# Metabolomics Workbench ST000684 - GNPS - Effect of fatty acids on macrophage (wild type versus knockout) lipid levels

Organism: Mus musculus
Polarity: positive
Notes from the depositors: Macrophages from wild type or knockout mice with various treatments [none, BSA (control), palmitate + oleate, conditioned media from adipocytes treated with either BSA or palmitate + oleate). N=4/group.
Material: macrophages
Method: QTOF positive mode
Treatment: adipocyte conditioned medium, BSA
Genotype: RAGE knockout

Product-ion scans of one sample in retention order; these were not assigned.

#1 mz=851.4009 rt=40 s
437.1929 ... 100, 476.3593 ... 13, 851.3972 ... 39

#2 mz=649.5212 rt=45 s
212.2367 ... 8, 230.2454 ... 5, 274.2733 ... 100, 632.3999 ... 12, 649.5239 ... 65

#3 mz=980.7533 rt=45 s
230.2470 ... 16, 605.4998 ... 100, 980.7534 ... 15

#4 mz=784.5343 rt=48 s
230.2461 ... 4, 376.2594 ... 100, 392.2544 ... 31, 393.2861 ... 68, 409.2881 ... 4, 599.5002 ... 13, 767.5081 ... 18, 784.5287 ... 75

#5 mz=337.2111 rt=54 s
59.0620 ... 100, 279.0919 ... 8

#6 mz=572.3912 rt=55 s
221.1115 ... 7, 230.2464 ... 100, 274.2737 ... 8, 279.1611 ... 7, 294.2081 ... 15

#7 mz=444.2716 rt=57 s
102.1283 ... 100, 274.2701 ... 19, 274.2841 ... 9, 275.2358 ... 8, 319.3028 ... 8, 359.2730 ... 9, 363.2957 ... 18, 391.3224 ... 17, 395.2873 ... 14, 409.3155 ... 10, 426.2769 ... 15, 427.2625 ... 15, 427.3107 ... 12, 427.3691 ... 36

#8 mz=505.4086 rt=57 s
88.1106 ... 10, 89.0613 ... 4, 404.2840 ... 2, 408.3397 ... 39, 424.3774 ... 3, 425.3688 ... 36, 505.4125 ... 100

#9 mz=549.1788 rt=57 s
133.0843 ... 5, 436.2891 ... 13, 452.3474 ... 7, 452.3701 ... 43, 469.3769 ... 19, 469.3998 ... 100

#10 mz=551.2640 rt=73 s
59.0626 ... 9, 119.0858 ... 1, 272.2566 ... 2, 273.2600 ... 2, 301.1445 ... 1, 400.1797 ... 1, 534.2574 ... 4, 551.2672 ... 100

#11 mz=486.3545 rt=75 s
88.1126 ... 32, 216.0738 ... 2, 399.2428 ... 3, 399.2526 ... 5, 419.2668 ... 1, 433.3704 ... 4, 451.3364 ... 6, 451.3749 ... 2, 469.2560 ... 2, 469.3661 ... 2, 486.3556 ... 100

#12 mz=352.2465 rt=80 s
59.0642 ... 12, 74.0977 ... 100, 88.1088 ... 4, 101.0598 ... 4, 135.1117 ... 5, 197.1290 ... 6, 223.1125 ... 5, 279.0932 ... 8, 292.1004 ... 7, 320.2207 ... 5, 334.2678 ... 6, 335.2801 ... 16, 335.3031 ... 21

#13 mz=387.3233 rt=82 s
59.0631 ... 17, 105.0726 ... 4, 156.0566 ... 4, 173.1266 ... 13, 181.0804 ... 3, 215.1370 ... 11, 267.1641 ... 9, 301.1407 ... 6, 327.0768 ... 25, 328.0804 ... 13, 328.2013 ... 5, 352.2998 ... 5, 370.1252 ... 18, 387.3275 ... 100

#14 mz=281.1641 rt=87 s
121.0271 ... 4, 122.0337 ... 4, 149.0227 ... 54, 150.0263 ... 85, 151.0280 ... 100, 205.0846 ... 5, 206.0882 ... 9, 207.0898 ... 18, 281.1673 ... 30

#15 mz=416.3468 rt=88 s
88.1115 ... 6, 255.2068 ... 11, 272.1581 ... 7, 273.1599 ... 17, 285.2537 ... 8, 307.2731 ... 5, 335.2678 ... 5, 349.2803 ... 4, 363.3178 ... 5, 381.3021 ... 25, 398.3110 ... 10, 399.2439 ... 12, 399.3130 ... 87, 416.3502 ... 100

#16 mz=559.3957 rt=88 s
59.0634 ... 10, 71.0590 ... 2, 151.0840 ... 2, 281.2805 ... 2, 281.2977 ... 4, 299.1494 ... 1, 301.1415 ... 8, 313.1822 ... 2, 411.3149 ... 2, 418.2782 ... 5, 439.3351 ... 1, 458.2777 ... 2, 499.1557 ... 13, 559.3961 ... 100

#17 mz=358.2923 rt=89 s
193.1186 ... 6, 221.1155 ... 6, 253.1443 ... 7, 256.9641 ... 34, 281.2126 ... 18, 291.2312 ... 35, 309.2044 ... 40, 309.2442 ... 20, 323.2599 ... 8, 323.2939 ... 9, 341.0937 ... 100, 341.2685 ... 26, 341.3069 ... 9, 358.2926 ... 10

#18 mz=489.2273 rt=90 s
59.0619 ... 32, 105.0705 ... 25, 177.1124 ... 7, 195.1199 ... 8, 211.0621 ... 8, 227.0572 ... 9, 341.1361 ... 8, 351.0779 ... 5, 369.1750 ... 23, 392.3455 ... 100, 409.3739 ... 39, 415.2019 ... 6, 440.3361 ... 5, 489.2230 ... 57

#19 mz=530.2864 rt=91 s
103.0384 ... 4, 269.2249 ... 4, 389.2710 ... 80, 530.2894 ... 100

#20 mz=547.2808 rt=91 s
59.0627 ... 12, 89.0625 ... 4, 184.0766 ... 11, 269.2089 ... 8, 292.2384 ... 6, 336.2698 ... 4, 383.1384 ... 5, 403.2394 ... 4, 404.2328 ... 10, 529.3610 ... 5, 530.1954 ... 7, 530.3785 ... 71, 530.4065 ... 5, 547.2803 ... 100

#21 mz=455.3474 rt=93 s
59.0629 ... 20, 283.2846 ... 9, 294.1854 ... 6, 313.2733 ... 18, 314.2785 ... 100, 373.2082 ... 14, 397.3057 ... 21, 397.3315 ... 5, 414.2644 ... 7, 414.3252 ... 14, 414.3513 ... 8, 437.2821 ... 19, 437.3047 ... 9, 455.3432 ... 90

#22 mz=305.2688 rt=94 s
69.0686 ... 10, 111.1182 ... 17, 112.1189 ... 23, 113.0607 ... 18, 151.0902 ... 21, 199.1665 ... 22, 200.1731 ... 31, 222.1253 ... 10, 246.0883 ... 14, 256.2069 ... 56, 256.2350 ... 11, 263.1369 ... 11, 287.2282 ... 15, 288.2289 ... 100

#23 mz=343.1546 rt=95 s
59.0638 ... 6, 88.1130 ... 24, 105.0345 ... 6, 163.0752 ... 26, 283.2156 ... 6, 284.2650 ... 10, 285.1617 ... 5, 301.1365 ... 20, 302.1428 ... 100, 308.2676 ... 16, 325.2690 ... 17, 326.2771 ... 6, 326.2972 ... 5, 327.0668 ... 6

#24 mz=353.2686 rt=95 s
293.1768 ... 100, 353.2640 ... 24

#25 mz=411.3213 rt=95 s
59.0623 ... 27, 285.1748 ... 4, 293.1780 ... 27, 310.1833 ... 2, 311.1702 ... 2, 327.0923 ... 2, 347.2586 ... 3, 351.1198 ... 4, 351.1350 ... 6, 351.2156 ... 11, 352.2143 ... 11, 393.2678 ... 2, 393.3332 ... 7, 411.3153 ... 100

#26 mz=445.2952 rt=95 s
149.1316 ... 9, 205.1976 ... 7, 301.2159 ... 100, 319.2209 ... 10, 319.2356 ... 5, 445.2970 ... 42

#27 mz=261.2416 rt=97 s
98.9740 ... 78, 99.9786 ... 35, 107.0687 ... 20, 140.0035 ... 42, 158.9966 ... 26, 159.0320 ... 33, 159.9984 ... 23, 160.0374 ... 20, 201.0610 ... 29, 202.1143 ... 21, 220.0533 ... 11, 226.1163 ... 11, 244.1087 ... 22, 261.2399 ... 100

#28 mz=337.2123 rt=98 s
59.0625 ... 100, 254.1491 ... 4, 277.2024 ... 8, 337.2152 ... 75

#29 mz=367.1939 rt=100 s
59.0628 ... 1, 88.1117 ... 21, 89.1150 ... 6, 149.0238 ... 2, 191.0424 ... 1, 279.0902 ... 1, 279.1538 ... 1, 280.0953 ... 2, 293.2184 ... 1, 308.1565 ... 1, 309.2625 ... 1, 322.3075 ... 1, 350.2494 ... 1, 367.1927 ... 100

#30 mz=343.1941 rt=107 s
59.0622 ... 1, 163.0748 ... 2, 165.0200 ... 1, 193.0538 ... 1, 245.0858 ... 1, 256.1707 ... 1, 283.2607 ... 2, 284.2651 ... 10, 301.1343 ... 2, 301.1492 ... 2, 302.1437 ... 12, 325.1848 ... 2, 325.2731 ... 1, 343.1949 ... 100

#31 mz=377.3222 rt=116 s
59.0615 ... 11, 81.0713 ... 5, 95.0849 ... 5, 123.1132 ... 13, 217.0482 ... 8, 256.9629 ... 100, 261.0492 ... 10, 294.1801 ... 6, 304.2236 ... 7, 317.0239 ... 5, 319.1989 ... 5, 336.1636 ... 8, 340.7765 ... 14, 342.2711 ... 7

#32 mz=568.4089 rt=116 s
184.0718 ... 12, 492.3431 ... 6, 510.3553 ... 100, 568.4072 ... 16

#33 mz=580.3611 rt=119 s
184.0724 ... 19, 301.1393 ... 47, 302.1437 ... 50, 439.2707 ... 5, 439.3332 ... 10, 460.2874 ... 2, 521.3173 ... 7, 563.4120 ... 3, 580.3668 ... 100

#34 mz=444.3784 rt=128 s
59.0626 ... 100, 88.1130 ... 15, 163.1442 ... 10, 185.1155 ... 28, 281.2848 ... 11, 317.2814 ... 11, 377.3144 ... 43, 391.3218 ... 15, 395.3118 ... 10, 409.2856 ... 23, 409.3342 ... 62, 427.3391 ... 20, 427.3594 ... 18, 427.3860 ... 18

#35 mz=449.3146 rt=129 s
59.0619 ... 91, 81.0709 ... 13, 123.1154 ... 20, 163.1496 ... 13, 171.1473 ... 16, 304.2375 ... 21, 305.2389 ... 41, 329.2358 ... 22, 345.2668 ... 15, 376.3239 ... 100, 389.3070 ... 16, 414.3350 ... 29, 432.3063 ... 32, 432.3403 ... 17

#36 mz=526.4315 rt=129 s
89.0616 ... 3, 104.1041 ... 2, 133.0845 ... 2, 177.1139 ... 4, 184.0756 ... 5, 186.0766 ... 2, 271.2638 ... 4, 327.2025 ... 6, 341.3052 ... 10, 421.2770 ... 3, 473.3927 ... 2, 508.3900 ... 5, 509.3998 ... 24, 526.4241 ... 100

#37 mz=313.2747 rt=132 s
91.0546 ... 77, 149.0222 ... 98, 205.0852 ... 27, 295.1942 ... 100, 295.3116 ... 5

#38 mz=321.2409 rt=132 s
59.0639 ... 7, 84.0843 ... 3, 95.0832 ... 4, 123.1140 ... 2, 159.1113 ... 2, 178.0799 ... 5, 220.1420 ... 5, 261.0295 ... 2, 263.1442 ... 3, 303.1901 ... 2, 303.2316 ... 13, 304.1814 ... 2, 304.2249 ... 10, 321.2376 ... 100

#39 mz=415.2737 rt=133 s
295.1949 ... 100, 355.2150 ... 21, 355.2554 ... 4, 415.2791 ... 21

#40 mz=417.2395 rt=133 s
59.0619 ... 4, 279.2182 ... 9, 295.1927 ... 6, 296.1915 ... 13, 297.1987 ... 39, 356.2302 ... 5, 357.2135 ... 9, 357.2342 ... 7, 381.3153 ... 4, 382.3188 ... 8, 399.3241 ... 22, 400.3097 ... 8, 400.3376 ... 4, 417.2395 ... 100

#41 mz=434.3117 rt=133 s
59.0618 ... 9, 245.1642 ... 3, 295.2019 ... 6, 311.1724 ... 4, 353.3157 ... 4, 361.2951 ... 6, 393.1725 ... 9, 393.2914 ... 4, 399.2646 ... 5, 399.3239 ... 21, 416.3300 ... 4, 417.2503 ... 4, 417.3385 ... 8, 434.3146 ... 100

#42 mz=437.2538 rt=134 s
295.1945 ... 100, 336.2212 ... 11, 355.2147 ... 12, 377.1271 ... 4, 377.1964 ... 49

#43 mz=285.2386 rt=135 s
127.0947 ... 4, 142.0860 ... 6, 155.0309 ... 9, 173.0376 ... 4, 184.0874 ... 4, 199.1880 ... 2, 229.1018 ... 6, 253.2196 ... 4, 267.1898 ... 2, 267.2307 ... 2, 267.2840 ... 6, 268.1234 ... 2, 268.2314 ... 2, 285.2348 ... 100

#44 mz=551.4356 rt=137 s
295.1928 ... 72, 469.2866 ... 5, 551.4287 ... 100

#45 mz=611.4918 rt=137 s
295.1929 ... 100, 551.4348 ... 92

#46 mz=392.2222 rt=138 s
149.0219 ... 61, 150.0243 ... 25, 167.0341 ... 8, 168.0371 ... 6, 234.2025 ... 6, 262.1445 ... 6, 279.1696 ... 7, 308.1418 ... 6, 308.1621 ... 5, 309.1686 ... 5, 310.1701 ... 100, 350.9889 ... 5, 351.1948 ... 32, 392.2274 ... 17

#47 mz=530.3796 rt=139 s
161.0155 ... 2, 274.2735 ... 23, 383.2647 ... 5, 391.3292 ... 4, 417.3516 ... 2, 427.2784 ... 3, 449.3724 ... 9, 470.2006 ... 4, 471.2921 ... 4, 471.3097 ... 27, 495.3931 ... 4, 513.2709 ... 2, 513.3988 ... 4, 530.3790 ... 100

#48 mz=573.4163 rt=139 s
59.0629 ... 1, 217.0563 ... 1, 261.0419 ... 3, 317.1852 ... 1, 425.3332 ... 2, 426.3298 ... 2, 426.3422 ... 1, 453.1817 ... 10, 454.1866 ... 2, 513.1062 ... 1, 513.2341 ... 1, 514.2450 ... 1, 555.3574 ... 1, 573.4120 ... 100

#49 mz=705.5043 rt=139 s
301.1347 ... 8, 301.2052 ... 8, 301.2216 ... 6, 427.2826 ... 100, 645.3455 ... 6, 664.3767 ... 15, 687.4299 ... 5, 705.4965 ... 69

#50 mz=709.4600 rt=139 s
649.4028 ... 100, 649.4609 ... 7, 691.4672 ... 4

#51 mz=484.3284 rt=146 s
312.3147 ... 3, 321.2138 ... 2, 341.3049 ... 7, 342.3062 ... 7, 343.3130 ... 30, 364.2668 ... 3, 417.3269 ... 3, 423.2771 ... 4, 424.3039 ... 2, 449.3648 ... 2, 466.3210 ... 18, 467.3687 ... 1, 467.4005 ... 3, 484.3294 ... 100

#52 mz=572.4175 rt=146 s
294.2122 ... 5, 299.1471 ... 21, 327.1800 ... 16, 397.2911 ... 11, 425.3279 ... 100, 469.2756 ... 4, 505.3791 ... 4, 512.2296 ... 5, 513.2958 ... 68, 514.2783 ... 12, 514.3083 ... 7, 537.3754 ... 6, 555.3501 ... 14, 570.5550 ... 4

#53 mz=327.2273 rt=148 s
62.0618 ... 1, 98.9842 ... 3, 152.0620 ... 2, 153.0721 ... 1, 174.9915 ... 2, 215.0253 ... 2, 233.0274 ... 1, 239.1612 ... 1, 251.0018 ... 2, 251.0438 ... 1, 310.1517 ... 1, 310.2839 ... 2, 310.3118 ... 2, 327.2283 ... 100

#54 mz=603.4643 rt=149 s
239.1245 ... 5, 321.2094 ... 98, 364.2647 ... 6, 440.3480 ... 5, 462.3518 ... 6, 542.2145 ... 4, 603.4656 ... 100

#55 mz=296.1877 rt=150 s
149.0228 ... 100, 205.0852 ... 17, 279.1594 ... 18

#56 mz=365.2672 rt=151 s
59.0629 ... 5, 88.1136 ... 6, 149.0241 ... 9, 151.0981 ... 7, 259.2338 ... 8, 282.1169 ... 6, 282.1436 ... 5, 282.1857 ... 7, 305.2390 ... 18, 320.2992 ... 10, 347.2917 ... 5, 347.3259 ... 5, 348.3112 ... 11, 365.2681 ... 100

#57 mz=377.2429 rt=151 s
123.1168 ... 2, 160.9877 ... 1, 217.0502 ... 1, 256.9637 ... 12, 261.0416 ... 1, 261.0518 ... 2, 336.1851 ... 9, 336.2823 ... 2, 340.7716 ... 1, 342.3109 ... 1, 359.2818 ... 1, 359.3105 ... 2, 360.3077 ... 2, 377.2414 ... 100

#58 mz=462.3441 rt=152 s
217.1048 ... 6, 285.2416 ... 31, 299.2510 ... 6, 341.0108 ... 4, 341.0270 ... 6, 377.2375 ... 5, 413.3065 ... 19, 418.2414 ... 7, 427.3074 ... 100, 445.1248 ... 11, 445.2282 ... 9, 445.3386 ... 4, 453.8435 ... 6, 462.3402 ... 27

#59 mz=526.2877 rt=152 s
167.9779 ... 6, 327.1947 ... 8, 341.1824 ... 6, 341.3159 ... 3, 362.2062 ... 3, 385.3162 ... 2, 421.2612 ... 3, 465.2326 ... 40, 465.2643 ... 3, 466.2113 ... 9, 473.4050 ... 3, 509.3849 ... 6, 509.4169 ... 5, 526.2900 ... 100

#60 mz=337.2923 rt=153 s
59.0630 ... 38, 337.2917 ... 100

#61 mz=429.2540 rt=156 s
295.1942 ... 100, 369.2293 ... 13, 429.2542 ... 86

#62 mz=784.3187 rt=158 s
309.2783 ... 6, 649.2118 ... 11, 689.2433 ... 10, 767.2883 ... 100, 784.3132 ... 17

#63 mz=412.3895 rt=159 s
59.0621 ... 20, 88.1135 ... 5, 256.2674 ... 8, 353.2673 ... 17, 363.2834 ... 6, 363.3157 ... 5, 376.3081 ... 9, 377.2561 ... 5, 377.3435 ... 15, 394.3237 ... 10, 395.2968 ... 7, 395.3480 ... 13, 395.3623 ... 15, 412.3876 ... 100

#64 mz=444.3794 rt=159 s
59.0619 ... 21, 141.0890 ... 3, 185.1210 ... 5, 363.2902 ... 6, 367.3055 ... 2, 377.3127 ... 3, 391.3235 ... 3, 391.3556 ... 5, 395.3004 ... 4, 409.3394 ... 9, 427.3346 ... 3, 427.3559 ... 7, 427.3827 ... 8, 444.3854 ... 100

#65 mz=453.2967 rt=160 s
59.0622 ... 1, 89.0606 ... 1, 133.0868 ... 1, 177.1128 ... 1, 239.1462 ... 3, 240.1502 ... 1, 349.2024 ... 1, 393.2230 ... 1, 393.2734 ... 1, 421.3339 ... 1, 421.3586 ... 1, 435.3819 ... 1, 436.3661 ... 12, 453.2924 ... 100

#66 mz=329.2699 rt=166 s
59.0628 ... 22, 98.9847 ... 100, 149.0224 ... 51, 174.9887 ... 36, 176.9855 ... 20, 205.0857 ... 43, 252.9929 ... 17, 253.0070 ... 40, 255.1204 ... 21, 270.1517 ... 27, 297.2338 ... 19, 311.2246 ... 31, 312.2975 ... 54, 313.1409 ... 72

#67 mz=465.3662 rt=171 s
59.0615 ... 17, 84.0836 ... 2, 88.1107 ... 3, 102.1281 ... 1, 121.0973 ... 2, 186.9954 ... 8, 301.1335 ... 4, 301.1440 ... 5, 405.2339 ... 6, 407.3534 ... 3, 447.3356 ... 3, 448.2556 ... 7, 448.3138 ... 4, 465.3681 ... 100

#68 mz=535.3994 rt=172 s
89.0632 ... 7, 133.0849 ... 5, 177.1136 ... 5, 363.1639 ... 11, 415.1386 ... 4, 419.2538 ... 8, 475.1993 ... 2, 475.2842 ... 9, 475.2978 ... 2, 475.3248 ... 3, 518.3450 ... 4, 526.8865 ... 28, 527.3976 ... 13, 535.4039 ... 100

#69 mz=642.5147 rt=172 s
59.0608 ... 1, 133.0856 ... 2, 286.1864 ... 3, 299.2902 ... 2, 302.1366 ... 1, 309.1902 ... 2, 313.1441 ... 3, 343.3158 ... 1, 364.2852 ... 2, 501.3806 ... 2, 584.4276 ... 2, 625.4627 ... 4, 625.4957 ... 12, 642.5188 ... 100

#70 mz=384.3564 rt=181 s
59.0627 ... 100, 81.0720 ... 9, 88.1135 ... 17, 102.1273 ... 18, 135.1157 ... 8, 301.1404 ... 11, 302.1458 ... 64, 349.2372 ... 8, 349.3109 ... 25, 366.3111 ... 7, 366.3536 ... 11, 367.2758 ... 14, 367.3246 ... 17, 367.3535 ... 30

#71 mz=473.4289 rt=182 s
59.0620 ... 16, 88.0760 ... 2, 88.1118 ... 40, 295.1992 ... 2, 301.1429 ... 8, 399.2146 ... 4, 406.3542 ... 4, 413.2530 ... 12, 413.2762 ... 8, 415.2875 ... 2, 438.3648 ... 6, 455.3628 ... 3, 456.3542 ... 2, 473.4230 ... 100

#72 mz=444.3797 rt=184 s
59.0623 ... 29, 309.2073 ... 4, 310.2136 ... 13, 345.2816 ... 2, 363.2851 ... 3, 367.3236 ... 2, 377.3408 ... 2, 384.2498 ... 2, 395.3228 ... 6, 409.3493 ... 4, 426.3726 ... 3, 427.3477 ... 4, 427.3808 ... 4, 444.3799 ... 100

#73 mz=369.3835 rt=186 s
324.3256 ... 76, 369.3837 ... 100

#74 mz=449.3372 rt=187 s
59.0627 ... 30, 104.9918 ... 7, 315.2258 ... 5, 367.2809 ... 90, 389.2628 ... 24, 449.3352 ... 100

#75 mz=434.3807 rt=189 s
59.0648 ... 9, 83.0817 ... 4, 131.0736 ... 4, 167.0869 ... 11, 181.9488 ... 9, 321.2768 ... 5, 353.3217 ... 8, 363.3021 ... 4, 371.3170 ... 4, 381.3116 ... 15, 399.2767 ... 8, 399.3246 ... 76, 417.3575 ... 100, 434.3799 ... 48

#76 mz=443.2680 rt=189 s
256.2640 ... 9, 309.2103 ... 35, 323.2253 ... 100, 383.2469 ... 24, 425.3732 ... 25, 443.2657 ... 57

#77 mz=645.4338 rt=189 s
301.1389 ... 100, 367.2810 ... 11, 645.4334 ... 37

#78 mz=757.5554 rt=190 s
413.2627 ... 100

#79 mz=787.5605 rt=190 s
309.2089 ... 16, 383.2449 ... 6, 401.2568 ... 4, 443.2670 ... 64, 635.4957 ... 6, 653.5063 ... 6, 667.5189 ... 4, 727.5391 ... 27, 787.5550 ... 100

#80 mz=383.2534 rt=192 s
301.1433 ... 4, 323.2258 ... 100, 383.2523 ... 48

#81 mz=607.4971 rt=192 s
301.1408 ... 44, 323.2264 ... 100, 329.2405 ... 19, 607.4939 ... 74

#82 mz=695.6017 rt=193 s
350.3037 ... 4, 351.3083 ... 100, 580.5351 ... 17, 695.5981 ... 52

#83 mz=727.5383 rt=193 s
309.2074 ... 13, 323.2242 ... 16, 383.2502 ... 6, 443.2651 ... 17, 607.4938 ... 21, 667.5175 ... 100, 727.5350 ... 13

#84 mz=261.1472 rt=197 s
98.9755 ... 100, 99.9789 ... 21, 136.9198 ... 6, 140.0073 ... 11, 141.0073 ... 14, 158.9914 ... 21, 159.0315 ... 8, 160.0009 ... 14, 160.0339 ... 14, 201.0526 ... 9, 202.0934 ... 9, 226.1892 ... 5, 244.1133 ... 25, 261.1507 ... 5

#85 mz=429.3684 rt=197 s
59.0625 ... 46, 88.1135 ... 2, 285.8191 ... 2, 295.1955 ... 2, 309.2522 ... 3, 362.2988 ... 4, 393.3661 ... 4, 394.3353 ... 2, 411.3304 ... 3, 412.3308 ... 3, 412.3853 ... 2, 429.3671 ... 100

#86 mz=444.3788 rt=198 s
59.0628 ... 27, 74.1009 ... 3, 310.2061 ... 2, 323.2223 ... 6, 324.2279 ... 14, 363.3026 ... 2, 384.2539 ... 2, 395.3432 ... 3, 409.3427 ... 2, 409.3666 ... 2, 426.3604 ... 2, 427.3404 ... 5, 427.3697 ... 8, 444.3792 ... 100

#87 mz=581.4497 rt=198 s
59.0626 ... 15, 211.0948 ... 1, 301.1400 ... 18, 301.1659 ... 2, 302.1413 ... 17, 302.1820 ... 1, 303.1443 ... 10, 303.1642 ... 2, 475.2116 ... 1, 563.2614 ... 5, 563.3820 ... 3, 564.4109 ... 5, 581.4517 ... 100

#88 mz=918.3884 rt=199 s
767.2915 ... 6, 807.3218 ... 19, 901.3641 ... 100, 918.3861 ... 25

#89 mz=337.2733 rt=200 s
59.0628 ... 100, 337.2705 ... 30

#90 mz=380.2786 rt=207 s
102.1272 ... 100, 195.1195 ... 7, 251.0435 ... 11, 363.3126 ... 6, 380.2818 ... 29

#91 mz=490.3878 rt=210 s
55.0559 ... 2, 83.0842 ... 3, 100.1120 ... 34, 179.1077 ... 4, 204.9788 ... 3, 318.1104 ... 2, 327.2921 ... 6, 430.0881 ... 2, 455.3303 ... 10, 455.3653 ... 8, 455.3831 ... 8, 473.2430 ... 4, 473.3394 ... 8, 490.3919 ... 100
